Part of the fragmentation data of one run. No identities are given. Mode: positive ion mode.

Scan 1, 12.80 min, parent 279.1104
intense, 33-100%: 149.0255 / 173.0529 / 173.0561 / 219.0582
moderate, 8-33%: 90.9493 / 124.9837 / 125.9869 / 129.0664 / 133.0201 / 144.9765 / 149.0507 / 149.9846 / 149.9951 / 150.0259 / 154.1017 / 166.0454 / 176.9853 / 177.9775 / 183.0410 / 194.9920 / 203.0000 / 203.0180 / 204.9880 / 219.0741 / 220.0685 / 225.8801 / 253.9052 / 277.2423

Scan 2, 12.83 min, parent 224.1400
intense, 33-100%: 91.0561 / 92.0482 / 93.0568 / 93.0698 / 121.0528 / 121.0654 / 165.0557
moderate, 8-33%: 77.0356 / 79.0547 / 92.0561 / 94.0677 / 103.0562 / 107.0746 / 114.9552 / 116.9718 / 119.0485 / 120.0569 / 122.0647 / 132.9589 / 155.9763 / 163.0412 / 166.0592 / 175.0083 / 177.9489 / 177.9580 / 206.0832 / 207.1151
faint, 0-8%: 102.9507

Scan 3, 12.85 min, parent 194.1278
intense, 33-100%: 107.0490 / 135.0453
moderate, 8-33%: 77.0491 / 79.0520 / 103.0543 / 105.0714 / 106.0750 / 108.0526 / 128.9753 / 133.0676 / 136.0468 / 178.1266
faint, 0-8%: 77.0370 / 83.9323 / 92.9161 / 96.9399 / 104.0533 / 107.0636 / 115.0576 / 123.0420 / 129.9507 / 136.0659 / 144.9305 / 151.0947 / 152.9917 / 171.9456 / 189.9604 / 192.1398

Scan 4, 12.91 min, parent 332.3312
intense, 33-100%: 170.0619 / 173.9972 / 176.9420 / 180.0687 / 196.9030 / 202.9134 / 213.9136 / 219.8743 / 226.9120 / 240.8898 / 254.9112 / 258.9919 / 267.8390 / 271.1108 / 284.8788 / 286.8821 / 286.9353 / 288.8831 / 308.8906 / 314.3059
moderate, 8-33%: 84.9635 / 171.8011 / 172.9769 / 217.8813 / 235.2424 / 280.9198 / 294.9798 / 296.9866

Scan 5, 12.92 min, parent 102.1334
intense, 33-100%: 98.0085 / 100.0773
moderate, 8-33%: 72.3658 / 77.6334

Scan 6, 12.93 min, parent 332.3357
intense, 33-100%: 167.8860 / 184.8887 / 252.9660 / 284.2987 / 284.8978 / 286.8866 / 296.3044 / 297.2981 / 314.3053
moderate, 8-33%: 130.9297 / 158.9254 / 159.0818 / 202.1269 / 207.8980 / 220.9175 / 222.1090 / 230.9119 / 261.8972 / 262.1301 / 262.8965 / 276.8856 / 278.2654 / 279.2775 / 295.1192 / 306.9083 / 310.8092 / 314.3357 / 330.3328

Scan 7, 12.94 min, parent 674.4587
intense, 33-100%: 201.0940 / 202.0989 / 246.0936 / 594.4019 / 612.4284 / 630.4474 / 638.4052
moderate, 8-33%: 118.0869 / 143.0266 / 183.0847 / 184.0754 / 184.0878 / 184.1025 / 202.1256 / 247.0858 / 538.3888 / 558.3922 / 576.3939 / 576.4109 / 577.4191 / 595.4131 / 597.4172 / 620.3855 / 630.4217 / 631.4516 / 632.4053 / 632.4362 / 639.4019

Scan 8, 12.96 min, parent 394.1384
intense, 33-100%: 149.0217 / 375.3059
moderate, 8-33%: 84.0432 / 167.9862 / 169.0931 / 173.1199 / 174.9941 / 175.1085 / 209.1328 / 212.9765 / 215.9165 / 220.8970 / 224.8842 / 224.9011 / 248.9041 / 249.1613 / 251.1855 / 274.9226 / 275.1054 / 276.2730 / 281.9984 / 290.8900 / 308.9041 / 310.8964 / 347.9007 / 351.8365 / 375.2835 / 376.3043

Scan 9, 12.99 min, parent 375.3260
intense, 33-100%: 84.9621 / 98.0919 / 147.9891 / 170.0260 / 184.0808 / 192.0231 / 192.0889 / 195.0215 / 201.0033 / 210.9262 / 220.9061 / 227.9255 / 228.9366 / 242.1007 / 246.0083 / 246.1116 / 251.1273 / 263.1200 / 284.9418 / 286.9154 / 291.2321 / 329.8245 / 346.6728 / 351.8825 / 352.8365 / 352.8652 / 355.8362 / 358.3094

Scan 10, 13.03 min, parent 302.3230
intense, 33-100%: 284.2964
moderate, 8-33%: 81.0682 / 91.0538 / 112.1225 / 133.1196 / 183.1176 / 208.8858 / 219.0353 / 220.9038 / 225.8894 / 234.1520 / 237.0421 / 252.9062 / 254.2933 / 255.9124 / 256.9063 / 261.0754 / 266.2916 / 274.0325 / 276.9111 / 276.9468 / 277.9055 / 279.9690 / 280.9737 / 284.0252 / 285.3050 / 285.3188 / 300.3306

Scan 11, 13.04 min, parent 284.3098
intense, 33-100%: 233.9023 / 236.8762 / 238.9147 / 238.9254 / 251.9099 / 253.9005 / 256.8914 / 279.9073
moderate, 8-33%: 93.0711 / 115.9724 / 119.0873 / 130.0397 / 133.9758 / 203.0334 / 225.8963 / 228.8985 / 230.8817 / 244.0129 / 249.9134 / 252.9086 / 254.9015 / 258.8836 / 259.9021 / 266.0907 / 269.9174 / 279.9237 / 280.9660 / 284.3065

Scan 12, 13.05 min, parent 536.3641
intense, 33-100%: 104.1127 / 181.0194 / 184.0752 / 238.0377 / 303.8907 / 334.8387 / 427.7422
moderate, 8-33%: 98.0040 / 228.9644 / 252.9524 / 261.0457 / 293.2708 / 305.8312 / 305.8740 / 335.0572 / 337.2155 / 384.8693 / 385.0735 / 410.8661 / 415.1031 / 428.8383 / 448.3873 / 455.8052 / 464.8028 / 482.3059 / 489.8524 / 512.8503 / 534.3427

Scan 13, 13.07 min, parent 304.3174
intense, 33-100%: 91.0539 / 212.2404
moderate, 8-33%: 113.0606 / 124.0715 / 147.1189 / 154.9863 / 162.0087 / 193.0108 / 196.9310 / 204.9355 / 206.9962 / 218.0328 / 225.0412 / 225.0550 / 226.9467 / 229.9058 / 231.8640 / 237.8795 / 238.9196 / 244.9099 / 248.8961 / 251.0399 / 260.9023 / 261.8972 / 262.9586 / 264.0097 / 276.8704 / 283.0045

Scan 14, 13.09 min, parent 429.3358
intense, 33-100%: 97.0968 / 148.1176 / 153.0561 / 169.0374 / 173.1139 / 180.0030 / 184.0750 / 196.0340 / 202.9985 / 212.9185 / 214.1287 / 226.8982 / 239.1521 / 254.1419 / 293.9291 / 294.9510 / 316.2630 / 316.8050 / 322.8134 / 328.8849 / 348.9367 / 364.9145 / 365.2944 / 365.8310 / 383.3108 / 385.0765 / 406.0182 / 406.9966

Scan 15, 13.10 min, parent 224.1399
intense, 33-100%: 91.0569 / 93.0715 / 121.0646 / 165.0570
moderate, 8-33%: 84.9610 / 102.0456 / 114.9509 / 116.9721 / 117.9782 / 118.0738 / 119.0503 / 120.0603 / 141.0026 / 145.0651 / 149.0245 / 161.9678 / 163.0528 / 165.0822 / 167.1321 / 188.0957
faint, 0-8%: 94.0736 / 148.9591 / 149.0375 / 160.0777 / 173.9912 / 177.9877 / 191.9680 / 220.9084

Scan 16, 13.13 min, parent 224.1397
intense, 33-100%: 91.0541 / 93.0714 / 121.0669 / 165.0548
moderate, 8-33%: 77.0357 / 79.0547 / 89.0007 / 103.0624 / 115.9654 / 119.0527 / 132.9657 / 151.0100 / 161.9694 / 163.0392 / 163.0822 / 164.9426 / 166.0573 / 177.9593 / 179.9825 / 182.9039 / 187.9614 / 207.0954
faint, 0-8%: 91.1071 / 135.9945 / 150.9818 / 177.9775 / 200.9730 / 222.1273

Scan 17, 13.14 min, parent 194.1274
intense, 33-100%: 107.0501 / 135.0429
moderate, 8-33%: 81.0341 / 105.0672 / 105.0731 / 108.0546 / 118.0412 / 125.9629 / 133.0644 / 136.0477 / 194.1277
faint, 0-8%: 79.0534 / 104.9422 / 113.9437 / 118.0489 / 123.9658 / 128.9544 / 134.0662 / 135.0642 / 139.0390 / 149.9622 / 149.9753 / 169.9522 / 170.9555 / 172.9790 / 176.0691 / 190.9196 / 191.9574

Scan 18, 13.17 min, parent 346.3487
intense, 33-100%: 310.3154 / 328.3085 / 328.3237
moderate, 8-33%: 98.9869 / 155.0835 / 158.9641 / 164.0709 / 188.0345 / 195.0493 / 203.9658 / 204.1801 / 206.0173 / 220.0583 / 234.9702 / 246.9529 / 249.9141 / 254.9088 / 263.3237 / 267.0655 / 276.8449 / 292.3029 / 298.3088 / 298.9924 / 300.9225 / 311.3165 / 329.3292 / 332.8341 / 339.1636

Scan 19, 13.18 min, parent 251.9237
intense, 33-100%: 133.9713 / 156.9900 / 184.9374 / 193.0908 / 200.0495 / 227.9926
moderate, 8-33%: 76.9296 / 90.9479 / 96.0498 / 96.9445 / 119.0823 / 120.9825 / 129.0657 / 133.0702 / 150.9875 / 161.0709 / 171.9236 / 175.0306 / 178.9714 / 212.9364 / 222.9449 / 226.1126 / 228.9273 / 229.2100 / 229.9290 / 229.9522 / 242.0507 / 246.9360

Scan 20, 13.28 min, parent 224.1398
intense, 33-100%: 91.0538 / 93.0706 / 121.0673 / 165.0550
moderate, 8-33%: 79.0529 / 93.0788 / 95.0500 / 103.0540 / 117.9799 / 132.9672 / 153.9570 / 166.0534 / 187.9621
faint, 0-8%: 79.0656 / 89.0383 / 91.0676 / 102.0487 / 118.9688 / 119.0528 / 127.9170 / 142.9653 / 150.9649 / 162.9825 / 163.0744 / 178.9694 / 180.0790 / 181.1076 / 184.9118

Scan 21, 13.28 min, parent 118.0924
intense, 33-100%: 72.9399 / 86.0961 / 88.0372 / 97.0078 / 99.9518 / 100.1111
moderate, 8-33%: 102.9833

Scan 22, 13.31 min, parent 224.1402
intense, 33-100%: 91.0546 / 93.0698 / 121.0655 / 165.0560
moderate, 8-33%: 114.9531 / 119.0520 / 148.9634 / 155.9753 / 161.9724
faint, 0-8%: 79.0534 / 92.0564 / 93.0830 / 102.9632 / 103.0564 / 117.9325 / 122.0676 / 132.9643 / 133.9599 / 150.0934 / 156.9919 / 159.9442 / 164.0689 / 166.0711 / 167.0768 / 170.0301 / 179.9784 / 200.9708 / 206.0745

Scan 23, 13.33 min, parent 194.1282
intense, 33-100%: 107.0500 / 133.0660 / 135.0449
moderate, 8-33%: 105.0704 / 107.0620 / 135.0602 / 136.0503 / 192.1377
faint, 0-8%: 79.0574 / 91.0516 / 95.0487 / 106.0523 / 107.9652 / 108.0527 / 117.9574 / 120.9623 / 134.0698 / 134.8615 / 134.9718 / 136.1392 / 149.9585 / 149.9697 / 150.9612 / 165.0193 / 167.0748 / 167.9723 / 171.9517 / 177.0882

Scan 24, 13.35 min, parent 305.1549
intense, 33-100%: 193.0141 / 211.0246
moderate, 8-33%: 109.0279 / 137.0248 / 165.0205 / 193.0372 / 194.0181
faint, 0-8%: 81.0350 / 91.0180 / 107.0119 / 111.1132 / 113.0591 / 165.0380 / 194.0399 / 211.0451 / 212.0261 / 225.0421 / 234.0373

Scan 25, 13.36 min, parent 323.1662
intense, 33-100%: 193.0146 / 305.1407
moderate, 8-33%: 109.0294 / 137.0241 / 165.0196 / 211.0249 / 306.1426
faint, 0-8%: 81.0343 / 119.0129 / 166.0221 / 193.0505 / 194.0184 / 211.0470 / 211.0605 / 234.0384 / 305.1750

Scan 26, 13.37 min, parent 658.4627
intense, 33-100%: 202.1043 / 246.0958
moderate, 8-33%: 118.0864 / 183.0811 / 184.0927 / 193.0114 / 201.0914 / 202.1164 / 203.1037 / 305.1363 / 323.1424 / 615.4468 / 658.4574
faint, 0-8%: 169.0676 / 176.1565 / 184.1036 / 248.0872 / 264.2710 / 280.2250 / 304.0403 / 327.9369 / 399.8909 / 515.0542 / 596.4417 / 617.9819 / 638.6260 / 652.9517 / 656.3848

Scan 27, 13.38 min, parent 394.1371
intense, 33-100%: 149.0239 / 155.0035 / 155.0855 / 156.1128 / 166.9716 / 185.0948 / 186.9907 / 194.9553 / 195.1250 / 196.1270 / 204.0336 / 220.0470 / 232.9098 / 236.0298 / 251.1871 / 252.0962 / 253.2106 / 254.9822 / 260.9889 / 279.8854 / 307.0506 / 309.0226 / 347.9009 / 348.8901 / 370.1737 / 377.0829 / 381.1335
moderate, 8-33%: 212.9766

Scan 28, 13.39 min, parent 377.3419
intense, 33-100%: 92.9486 / 93.0697 / 142.0781 / 142.9818 / 147.9724 / 149.9810 / 157.0994 / 168.9793 / 185.1326 / 191.1820 / 207.0337 / 222.9975 / 235.1533 / 260.9592 / 276.9978 / 279.0219 / 279.0730 / 291.8595 / 305.1360 / 307.0484 / 307.8075 / 309.0404 / 319.0022 / 320.8751 / 330.8033 / 349.0769 / 373.1396 / 377.3441

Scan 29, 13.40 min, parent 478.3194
intense, 33-100%: 337.2763
moderate, 8-33%: 338.2792 / 394.1203
faint, 0-8%: 95.0854 / 161.0096 / 284.9937 / 306.2802 / 337.3243 / 338.3078 / 410.1094

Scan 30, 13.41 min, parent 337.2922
intense, 33-100%: 165.0204 / 193.0139 / 305.1406 / 323.1530
moderate, 8-33%: 93.0682 / 137.0158 / 160.9797 / 186.1817 / 193.0598 / 203.0596 / 211.0264 / 211.0530 / 221.8925 / 228.9158 / 278.1098 / 284.2033 / 288.8786 / 290.9397 / 290.9658 / 292.8804 / 304.9538 / 305.1784 / 323.1294
faint, 0-8%: 133.1020 / 179.2091 / 223.0501 / 227.8909 / 271.2244

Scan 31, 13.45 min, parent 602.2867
intense, 33-100%: 268.0047 / 322.0167
moderate, 8-33%: 86.0964 / 102.0973 / 104.1095 / 118.0885 / 184.0748 / 262.9463 / 268.0318 / 269.0042 / 324.0226 / 337.2081 / 338.0116 / 344.1442 / 355.2227 / 493.0104 / 501.6816 / 511.2363 / 534.1580 / 542.2160 / 584.2518 / 585.2440 / 586.2385 / 586.2448
faint, 0-8%: 307.0023 / 337.9919 / 449.3020 / 474.0692

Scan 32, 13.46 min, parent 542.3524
intense, 33-100%: 140.0662 / 146.9872 / 288.9847 / 422.8160 / 483.2479 / 483.2736 / 484.2544
moderate, 8-33%: 86.1075 / 91.0531 / 104.1112 / 130.0904 / 148.1512 / 164.9938 / 173.1019 / 177.1657 / 214.9965 / 220.9062 / 236.9408 / 253.9053 / 337.3224 / 344.2090 / 346.8667 / 347.7968 / 406.8577 / 407.1326 / 452.0611 / 488.6979 / 503.1175

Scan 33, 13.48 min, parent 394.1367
intense, 33-100%: 115.9633 / 125.0026 / 131.0104 / 139.1059 / 147.9482 / 149.0263 / 185.1326 / 194.9425 / 211.0164 / 211.1576 / 220.8907 / 227.1682 / 233.8969 / 265.8661 / 276.8450 / 285.0349 / 304.8175 / 314.9332 / 321.9455 / 323.8214 / 331.9263 / 333.8298 / 347.8968 / 348.0623 / 349.8905 / 350.8955 / 369.8440 / 371.0175

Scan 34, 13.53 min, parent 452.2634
intense, 33-100%: 86.0961 / 98.9830 / 125.0009 / 140.0735 / 184.0731 / 245.0490 / 251.9063 / 320.8244 / 434.3307
moderate, 8-33%: 133.1038 / 166.0514 / 173.1341 / 180.0667 / 205.9361 / 218.9085 / 227.1382 / 240.1492 / 241.1228 / 247.8510 / 248.8812 / 274.1897 / 277.2144 / 280.0662 / 328.8655 / 342.1190 / 383.1775 / 383.2614 / 397.8456

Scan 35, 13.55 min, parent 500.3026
intense, 33-100%: 439.2248 / 457.2305 / 457.2436
moderate, 8-33%: 95.0860 / 112.0853 / 176.9925 / 194.9938 / 195.0075 / 196.0062 / 222.1936 / 224.9816 / 231.9600 / 242.0150 / 300.8164 / 327.9196 / 368.2589 / 376.1115 / 394.7950 / 401.7605 / 408.7497 / 417.9808 / 421.0944 / 432.9472 / 453.7520 / 456.7766 / 458.2346 / 490.7135 / 498.4244

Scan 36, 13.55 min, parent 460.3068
intense, 33-100%: 184.0739 / 303.8214 / 394.1182 / 396.1042 / 415.9146
moderate, 8-33%: 123.1151 / 124.1159 / 129.0553 / 159.0163 / 163.9082 / 177.0109 / 178.1206 / 181.9678 / 206.1228 / 211.1709 / 217.9493 / 246.1429 / 250.9406 / 263.8506 / 266.9305 / 294.9511 / 332.2444 / 338.0285 / 389.8950 / 395.1212 / 404.7608 / 408.8549 / 410.7576

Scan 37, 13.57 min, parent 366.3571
intense, 33-100%: 307.2631
moderate, 8-33%: 99.0433 / 99.0540 / 107.0858 / 111.1199 / 116.9736 / 117.9358 / 120.9590 / 146.0625 / 167.9208 / 177.1311 / 182.9769 / 201.0837 / 206.8774 / 210.8730 / 212.9342 / 215.2502 / 266.8505 / 267.0205 / 276.8832 / 280.9071 / 303.0082 / 307.2845 / 308.2650 / 319.8805 / 322.3109 / 323.8986 / 364.2716

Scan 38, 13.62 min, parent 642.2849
intense, 33-100%: 118.1038 / 184.0802 / 203.0116 / 206.1009 / 211.9436 / 226.0151 / 239.0924 / 250.9043 / 264.9509 / 296.9070 / 306.9755 / 306.9890 / 307.9902 / 315.0854 / 317.9724 / 340.0103 / 360.8409 / 388.8046 / 456.1094 / 479.3723 / 481.2159 / 481.2422 / 502.3298 / 503.5125 / 510.2469 / 550.4968 / 586.2587 / 605.6680

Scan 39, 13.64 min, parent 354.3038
intense, 33-100%: 103.0752
moderate, 8-33%: 87.0469 / 115.9637 / 163.1391 / 258.8609 / 286.8859 / 288.8868 / 289.8799 / 346.8322 / 351.8355
faint, 0-8%: 83.0847 / 101.0599 / 119.0707 / 151.0383 / 175.1745 / 177.1637 / 179.9641 / 193.0577 / 200.9275 / 203.0482 / 222.9176 / 269.1687 / 276.8909 / 281.8907 / 317.9287 / 332.9088 / 337.9244 / 343.8314

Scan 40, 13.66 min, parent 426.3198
intense, 33-100%: 140.0672 / 235.8980 / 238.0194 / 239.2355 / 311.3035 / 313.2892 / 320.8336 / 328.3218 / 328.3415
moderate, 8-33%: 98.9900 / 217.1229 / 233.8992 / 247.0781 / 276.1069 / 293.2841 / 300.1133 / 301.8715 / 306.9166 / 328.8316 / 329.3264 / 330.3247 / 352.8137 / 372.6964 / 379.9585 / 380.8677 / 385.9755 / 399.7441 / 405.7963

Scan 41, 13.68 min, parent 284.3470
intense, 33-100%: 116.9730 / 233.9093 / 235.8930 / 238.8801 / 238.9252 / 246.8997 / 246.9114 / 251.9110 / 256.8946 / 261.8999 / 279.9103 / 281.9022
moderate, 8-33%: 85.0793 / 95.0890 / 118.9636 / 133.9734 / 148.9554 / 228.9008 / 228.9923 / 235.8817 / 238.8936 / 238.9115 / 258.0116 / 258.8862 / 260.8876 / 262.9652 / 269.9175 / 277.9031

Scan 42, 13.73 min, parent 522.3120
intense, 33-100%: 337.2763
moderate, 8-33%: 184.0750 / 338.2769 / 520.3445
faint, 0-8%: 81.0681 / 95.0862 / 104.1077 / 337.3262 / 339.2860 / 350.2723 / 495.8381

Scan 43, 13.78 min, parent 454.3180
intense, 33-100%: 313.2749
moderate, 8-33%: 282.2823 / 314.2780 / 393.2434 / 436.2813
faint, 0-8%: 95.0861 / 98.9846 / 155.0101 / 184.0760 / 216.0658 / 313.2980 / 313.3148 / 313.3331 / 436.2599 / 452.2605

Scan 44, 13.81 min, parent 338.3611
intense, 33-100%: 81.0724 / 111.0908 / 115.9642 / 139.0698 / 156.1282 / 181.0274 / 200.9037 / 207.8584 / 209.8983 / 212.2134 / 214.9135 / 217.8974 / 219.0491 / 220.8835 / 222.8823 / 229.8572 / 234.9727 / 237.0470 / 241.8888 / 259.2041 / 276.2469 / 283.0717 / 289.8833 / 291.8766 / 311.1337 / 321.3179 / 325.9489 / 330.9287

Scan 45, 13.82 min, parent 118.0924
intense, 33-100%: 77.9210 / 81.9597 / 86.0962 / 94.9443 / 97.0079 / 98.0753

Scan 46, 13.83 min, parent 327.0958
intense, 33-100%: 152.0652 / 228.8981 / 261.8934 / 263.8927 / 279.9082
moderate, 8-33%: 108.0703 / 148.9629 / 168.0649 / 169.0635 / 192.0233 / 215.0168 / 222.8879 / 230.8843 / 233.0374 / 240.8606 / 241.0326 / 247.9108 / 248.9064 / 251.0487 / 251.9122 / 260.0378 / 262.8968 / 267.9070 / 278.8507 / 280.8939 / 281.9034 / 281.9171 / 302.9242

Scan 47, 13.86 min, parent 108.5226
intense, 33-100%: 84.9438 / 87.0033 / 88.9330 / 92.9487 / 96.9431 / 97.0094 / 106.0271
moderate, 8-33%: 96.9069 / 97.0652

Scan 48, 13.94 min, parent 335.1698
intense, 33-100%: 219.8853 / 286.8900 / 288.8810 / 290.8719 / 290.8882
moderate, 8-33%: 105.0364 / 105.0772 / 117.9559 / 118.0906 / 126.0558 / 149.1237 / 167.8858 / 167.9705 / 176.1099 / 182.9024 / 202.9170 / 218.8899 / 219.1375 / 219.8809 / 233.8946 / 268.8800 / 270.9020 / 286.9171 / 286.9301 / 286.9431 / 288.9131 / 289.8821 / 333.3420

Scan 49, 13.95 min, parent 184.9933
intense, 33-100%: 116.9731 / 148.9656 / 150.9597
moderate, 8-33%: 114.9575 / 117.9781 / 119.9784 / 132.9625 / 132.9808 / 134.9654 / 171.9774 / 179.9808
faint, 0-8%: 84.9624 / 94.9428 / 100.8938 / 101.9375 / 115.9666 / 118.9739 / 131.9749 / 132.9909 / 133.9653 / 133.9769 / 135.9678 / 135.9857 / 139.9884 / 153.0941 / 155.9829 / 163.0471 / 174.0095

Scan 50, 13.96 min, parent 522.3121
intense, 33-100%: 337.2757
moderate, 8-33%: 88.0385 / 98.9851 / 106.0503 / 155.0117 / 173.0223 / 260.0549 / 263.2393 / 338.2796 / 350.2717 / 417.2453 / 504.2746
faint, 0-8%: 81.0707 / 95.0859 / 109.1015 / 184.0734 / 245.2306 / 264.2416 / 337.3160 / 338.3054 / 351.2720 / 418.2513 / 505.2878 / 520.3401

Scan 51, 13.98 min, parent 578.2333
intense, 33-100%: 473.1643 / 475.1597
moderate, 8-33%: 228.9445 / 247.9442 / 322.0177 / 474.1648 / 474.1689
faint, 0-8%: 155.0004 / 157.0186 / 179.0119 / 184.0720 / 195.0738 / 197.0460 / 207.0713 / 230.9369 / 247.9488 / 283.1605 / 292.1701 / 306.9914 / 321.0118 / 335.0169 / 338.0258 / 424.2008 / 472.1783 / 474.2067 / 475.7146 / 476.1531 / 517.7192
